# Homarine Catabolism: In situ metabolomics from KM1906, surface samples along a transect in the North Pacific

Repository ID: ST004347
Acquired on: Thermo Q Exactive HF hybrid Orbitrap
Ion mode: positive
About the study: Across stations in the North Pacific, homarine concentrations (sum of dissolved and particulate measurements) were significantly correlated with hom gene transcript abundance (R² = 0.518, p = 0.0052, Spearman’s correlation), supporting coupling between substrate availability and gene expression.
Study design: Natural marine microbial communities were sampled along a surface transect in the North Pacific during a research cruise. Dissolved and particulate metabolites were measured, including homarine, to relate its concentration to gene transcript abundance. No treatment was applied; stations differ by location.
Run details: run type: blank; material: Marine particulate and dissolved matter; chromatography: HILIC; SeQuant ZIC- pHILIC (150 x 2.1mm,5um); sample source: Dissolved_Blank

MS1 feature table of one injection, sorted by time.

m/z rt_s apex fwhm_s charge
75.094 799 2.5e4 37 -
112.087 799 2.0e4 31 -
84.081 800 1.6e4 24 -
369.135 801 2.2e4 23 -
108.045 801 1.6e4 7 -
452.881 802 2.7e4 57 -
473.898 802 2.1e4 54 -
340.349 802 1.9e4 38 -
195.122 802 1.8e4 56 -
84.045 803 1.6e4 11 -
165.018 804 4.1e4 13 -
77.039 804 3.6e4 39 -
232.114 804 1.8e4 11 -
358.877 804 1.6e4 9 -
101.080 805 1.7e4 135 -
115.051 805 1.7e4 27 -
125.082 806 1.7e4 30 -
200.983 807 4.8e4 22 -
226.993 807 3.2e4 17 -
73.077 807 1.6e4 47 -
244.947 808 2.8e4 20 -
392.961 808 2.3e4 103 -
382.877 808 5.5e4 96 -
252.046 808 1.7e4 42 -
222.040 809 7.2e4 12 -
218.009 809 2.0e4 20 -
163.033 809 1.7e4 29 -
172.153 810 3.0e4 53 -
207.018 810 1.6e4 8 -
222.964 811 4.0e4 23 -
274.910 811 3.9e4 78 -
193.095 811 1.7e4 9 -
101.108 812 1.9e4 112 -
227.201 812 1.6e4 7 -
230.248 813 1.7e4 60 -
362.929 813 1.7e4 53 -
100.040 814 1.7e4 95 -
97.085 815 2.0e4 29 -
364.867 815 1.7e4 15 -
246.965 815 1.6e4 8 -
266.929 815 1.6e4 7 -
423.869 815 1.6e4 7 -
143.107 815 1.6e4 23 -
375.938 816 2.3e4 60 -
384.403 816 2.1e4 186 -
156.077 816 1.8e4 17 -
404.859 816 1.8e4 35 -
360.181 816 1.7e4 37 -
107.086 819 1.8e4 38 -
115.051 819 1.7e4 8 -
218.896 819 1.7e4 48 -
475.894 820 2.3e4 56 -
135.067 820 1.7e4 50 -
227.283 820 1.6e4 28 -
479.863 822 2.6e4 32 1
420.332 822 1.9e4 45 -
322.910 822 7.4e4 93 -
399.891 822 5.6e4 94 -
136.950 822 5.1e4 78 -
340.348 822 1.6e4 14 -
164.930 826 3.0e4 58 -
97.065 826 1.7e4 41 -
232.022 828 3.2e4 13 -
313.984 828 1.8e4 32 -
380.859 828 1.7e4 7 -
175.054 828 1.6e4 43 -
397.916 829 3.4e4 31 -
210.040 829 2.9e4 17 -
193.013 830 1.6e4 13 -
390.965 832 2.3e4 56 -
238.035 832 1.7e4 10 -
395.920 833 3.6e4 108 -
504.862 833 1.7e4 11 -
142.948 835 4.3e4 56 -
241.004 835 1.6e4 34 -
318.939 836 2.6e4 42 -
194.988 836 2.3e4 18 -
286.957 837 2.9e4 13 -
308.939 837 2.5e4 14 -
242.907 837 1.6e4 51 -
524.905 837 1.6e4 18 -
287.991 838 1.2e5 14 1
220.926 838 4.0e4 60 -
309.973 838 2.2e4 14 -
270.041 838 2.1e4 12 -
165.068 838 1.9e4 40 -
268.947 839 5.0e4 16 -
470.940 839 2.1e4 21 -
364.028 839 2.0e4 16 -
321.967 839 1.8e4 16 -
179.064 841 1.9e4 100 -
116.082 841 1.6e4 12 -
241.060 842 1.6e4 41 -
77.039 845 3.7e4 78 -
556.843 846 1.7e4 8 -
391.961 847 8.7e4 88 -
474.894 847 7.3e4 106 -
125.082 847 1.8e4 58 -
289.249 847 1.8e4 43 -
456.883 848 2.2e4 61 -
244.933 849 2.1e4 43 -
440.906 849 1.7e4 76 -
321.914 850 2.0e4 93 -
227.278 852 1.7e4 42 -
141.091 852 1.6e4 50 -
111.040 852 1.6e4 7 -
73.040 852 1.6e4 27 -
357.099 853 1.8e4 55 -
520.838 853 1.6e4 7 -
134.967 854 5.6e4 11 -
156.949 855 5.4e4 10 -
232.985 855 1.7e4 12 -
223.945 856 2.2e4 9 -
373.950 856 2.2e4 17 -
238.889 856 1.9e4 8 -
196.941 856 1.8e4 13 -
338.886 856 1.8e4 12 -
212.165 856 1.6e4 50 -
204.913 857 6.4e4 11 -
420.878 857 4.2e4 8 -
276.898 857 3.1e4 7 -
442.860 857 1.8e4 9 -
198.896 857 1.7e4 9 -
354.051 857 1.6e4 31 -
360.868 857 1.6e4 8 -
239.923 858 6.0e4 10 -
498.855 858 4.4e4 10 1
180.895 858 4.0e4 11 -
378.906 858 3.4e4 11 -
166.916 858 2.8e4 11 -
300.928 858 2.5e4 30 -
342.900 858 2.0e4 9 -
205.947 858 1.9e4 10 -
340.349 858 1.9e4 40 -
314.147 858 1.8e4 116 -
217.941 858 1.6e4 7 -
60.058 859 3.2e4 60 -
306.852 859 2.6e4 8 -
289.925 859 1.6e4 5 -
284.870 860 9.2e4 8 -
224.979 860 3.5e4 11 -
144.934 860 3.0e4 14 -
319.880 860 2.5e4 6 -
460.815 860 2.4e4 7 -
270.885 860 2.3e4 8 -
199.930 860 1.8e4 9 -
618.805 860 1.7e4 7 -
240.957 861 7.3e4 10 -
404.819 861 3.1e4 6 -
166.050 861 2.3e4 26 -
322.947 861 1.8e4 13 -
99.067 861 1.6e4 45 -
382.837 862 1.1e5 8 -
264.884 862 4.3e4 8 -
338.924 862 4.0e4 9 -
244.024 862 3.3e4 30 -
497.831 862 2.3e4 6 -
71.050 862 1.6e4 44 -
384.833 862 1.6e4 7 -
417.847 863 3.3e4 7 -
502.787 863 2.3e4 8 -
261.943 863 2.2e4 25 -
617.781 863 1.8e4 6 -
335.910 863 1.7e4 8 -
412.892 864 2.7e4 8 -
303.914 864 1.7e4 8 -
487.921 865 7.1e4 17 -
292.942 865 5.2e4 22 -
259.928 865 2.4e4 6 -
372.927 866 7.2e4 19 -
722.864 866 3.3e4 17 -
254.973 866 2.5e4 15 -
450.904 866 2.5e4 23 -
281.009 866 2.3e4 20 -
371.865 866 2.2e4 11 -
604.911 866 2.1e4 14 -
565.898 866 1.6e4 15 -
606.809 866 1.6e4 16 -
251.991 866 6.2e4 77 -
139.979 866 1.6e4 19 -
183.102 867 1.8e4 50 -
170.154 868 1.6e4 167 -
367.971 869 1.1e5 15 -
481.904 869 3.9e4 14 -
827.947 869 3.7e4 9 -
135.024 869 2.7e4 13 -
250.018 869 2.5e4 14 -
445.949 869 2.1e4 16 -
478.010 870 9.3e4 11 -
230.995 870 7.1e4 14 -
707.998 870 7.0e4 9 1
596.898 870 3.0e4 12 -
599.955 870 2.9e4 13 -
822.992 870 2.6e4 7 -
711.892 870 2.3e4 11 -
480.006 870 2.1e4 9 -
211.005 870 1.9e4 13 -
716.847 870 1.8e4 15 -
365.012 870 1.7e4 9 -
440.993 870 1.7e4 10 -
276.053 870 1.6e4 14 -
597.959 871 1.3e5 13 -
482.965 871 1.2e5 13 -
363.016 871 1.1e5 10 -
593.004 871 1.0e5 10 1
717.909 871 5.1e4 15 -
832.902 871 2.3e4 13 -
161.059 871 2.1e4 18 -
123.117 871 1.8e4 68 -
151.112 871 1.7e4 7 -
149.117 871 1.7e4 93 -
411.057 871 1.7e4 49 -
712.954 872 7.3e4 13 -
602.915 872 7.0e4 15 -
366.910 872 3.8e4 18 -
251.985 872 2.1e4 59 -
241.004 872 1.9e4 59 -
223.977 873 6.6e4 189 -
714.950 873 2.5e4 10 -
369.967 873 2.1e4 13 -
484.961 873 2.0e4 12 -
675.937 873 1.9e4 15 -
465.926 873 1.7e4 14 -
601.853 874 2.6e4 13 -
335.910 874 2.0e4 9 -
176.962 874 1.9e4 24 -
235.951 875 6.5e4 19 -
486.859 875 4.0e4 9 -
236.985 875 2.1e4 30 -
719.905 875 1.9e4 14 -
407.936 875 1.8e4 16 -
350.944 875 1.7e4 11 -
727.819 875 1.7e4 17 -
179.010 876 5.3e4 20 -
492.876 876 3.8e4 19 -
607.870 876 3.7e4 18 -
612.825 876 2.4e4 10 -
470.881 876 2.0e4 8 -
330.954 876 1.7e4 20 -
617.780 876 1.6e4 6 -
166.015 877 6.1e4 26 -
240.906 877 5.5e4 24 -
455.860 877 2.0e4 10 -
243.992 877 1.7e4 20 -
382.837 878 1.3e5 7 -
220.916 878 1.0e5 27 -
285.964 878 8.1e4 8 -
377.882 878 5.7e4 8 -
218.975 878 5.7e4 28 -
338.924 878 5.3e4 8 -
340.865 878 5.3e4 9 -
278.862 878 4.7e4 9 -
297.898 878 3.4e4 9 -
417.847 878 3.4e4 9 -
158.913 878 3.3e4 9 -
405.913 878 3.2e4 8 -
333.969 878 3.1e4 20 -
497.831 878 2.6e4 6 -
401.870 878 2.0e4 7 -
260.001 879 9.1e4 12 -
264.884 879 4.6e4 8 -
502.787 879 3.0e4 5 -
404.819 879 2.6e4 6 -
202.997 879 2.2e4 32 -
303.915 879 2.0e4 9 -
360.906 879 1.9e4 6 -
354.051 879 1.8e4 20 -
319.880 880 2.6e4 7 -
198.896 880 1.9e4 8 -
89.060 880 1.8e4 31 -
284.870 881 7.9e4 7 -
239.923 881 5.4e4 13 -
300.928 881 2.9e4 72 -
180.895 881 2.8e4 14 -
520.356 881 2.3e4 27 -
306.852 881 2.2e4 7 -
199.930 881 1.9e4 7 -
240.957 882 6.0e4 12 -
224.979 882 4.0e4 11 -
498.856 882 3.8e4 13 -
223.945 882 2.8e4 12 -
270.885 882 2.7e4 10 -
342.901 882 2.5e4 14 -
166.916 882 2.4e4 8 -
205.947 882 1.9e4 7 -
442.860 882 1.6e4 19 -
204.913 883 8.5e4 10 -
420.878 883 3.1e4 13 -
238.889 883 2.7e4 10 -
338.886 883 2.0e4 10 -
234.134 883 1.8e4 23 -
94.046 884 1.9e4 47 -
520.838 885 1.6e4 10 -
378.905 886 3.2e4 39 -
369.135 886 1.7e4 14 -
99.067 887 1.9e4 16 -
112.095 887 1.8e4 20 -
211.097 887 1.7e4 130 -
227.274 887 1.6e4 13 -
272.970 888 1.3e5 188 -
294.952 889 5.2e4 83 -
234.077 893 9.1e4 71 -
240.919 894 3.3e4 35 -
315.921 894 1.9e4 31 -
478.866 895 5.3e4 180 -
470.938 895 1.9e4 20 -
171.102 895 1.8e4 8 -
278.903 896 7.8e4 63 -
356.881 896 3.0e4 37 -
274.910 896 1.9e4 30 -
195.122 896 1.8e4 102 -
115.051 896 1.6e4 86 -
274.894 896 1.6e4 37 -
239.128 897 1.7e4 126 -
294.973 897 1.6e4 21 -
165.068 898 2.1e4 21 -
254.988 899 2.0e4 15 -
227.271 899 1.6e4 19 -
104.107 899 1.8e4 36 -
89.108 900 5.5e4 189 -
268.893 900 3.6e4 33 -
280.900 901 1.8e4 39 -
277.098 901 1.6e4 48 -
335.979 903 2.6e4 56 -
404.859 903 1.6e4 31 -
101.060 903 1.6e4 10 -
218.936 904 5.5e4 61 -
88.022 904 1.6e4 11 -
129.077 905 3.8e4 194 -
105.043 905 3.5e4 58 -
423.869 905 1.6e4 35 -
74.061 906 6.0e4 169 -
416.862 906 1.8e4 24 -
261.121 906 1.8e4 74 -
334.090 906 1.6e4 37 -
402.885 910 3.5e4 119 -
186.953 911 2.6e4 64 -
112.095 911 1.8e4 22 -
338.870 911 1.6e4 177 -
130.061 912 1.8e4 41 -
296.918 912 1.6e4 32 -
208.935 913 1.8e4 65 -
107.967 914 1.7e4 39 -
313.996 914 3.6e4 53 -
227.271 914 1.6e4 7 -
77.039 916 3.8e4 46 -
238.035 917 4.1e4 22 -
200.968 918 1.7e4 59 -
393.958 920 2.6e4 10 -
228.105 920 1.6e4 67 -
397.916 922 4.4e4 175 -
480.860 922 1.7e4 19 -
129.957 923 1.7e4 46 -
323.910 924 2.2e4 47 -
193.002 924 2.0e4 71 -
179.064 926 1.8e4 18 -
178.036 927 1.6e4 17 -
141.051 929 5.3e4 24 -
552.872 929 2.6e4 27 -
456.883 929 2.5e4 17 -
207.018 929 2.0e4 57 -
470.938 929 1.8e4 57 -
84.058 930 1.8e4 40 -
84.045 930 1.8e4 23 -
295.973 932 1.9e4 55 -
178.986 935 2.5e4 51 -
139.988 935 2.3e4 69 -
128.082 939 1.8e4 73 -
522.873 940 3.0e4 57 -
596.879 940 2.3e4 30 -
209.154 940 1.7e4 6 -
391.961 943 1.2e5 160 -
469.939 943 5.2e4 156 -
60.058 943 1.7e4 32 -
513.946 943 1.6e4 54 -
353.056 943 1.6e4 34 -
369.135 945 1.6e4 54 -
100.040 947 2.2e4 20 -
476.891 947 1.9e4 78 -
198.001 947 1.6e4 15 -
77.039 948 2.9e4 6 -
392.961 950 3.2e4 72 -
441.903 950 1.7e4 38 -
357.973 951 2.0e4 39 -
523.872 951 1.6e4 8 -
440.906 952 2.7e4 121 -
444.895 952 2.2e4 64 -
420.332 952 2.1e4 22 -
75.094 952 1.7e4 25 -
166.050 952 1.7e4 81 -
382.877 953 6.0e4 178 1
401.887 953 5.6e4 181 -
518.902 953 2.4e4 61 -
573.913 954 1.6e4 59 -
362.929 955 2.5e4 88 -
422.870 956 5.1e4 179 -
244.933 956 4.2e4 147 -
304.900 956 3.6e4 173 -
141.091 957 1.7e4 55 -
266.915 958 2.1e4 101 -
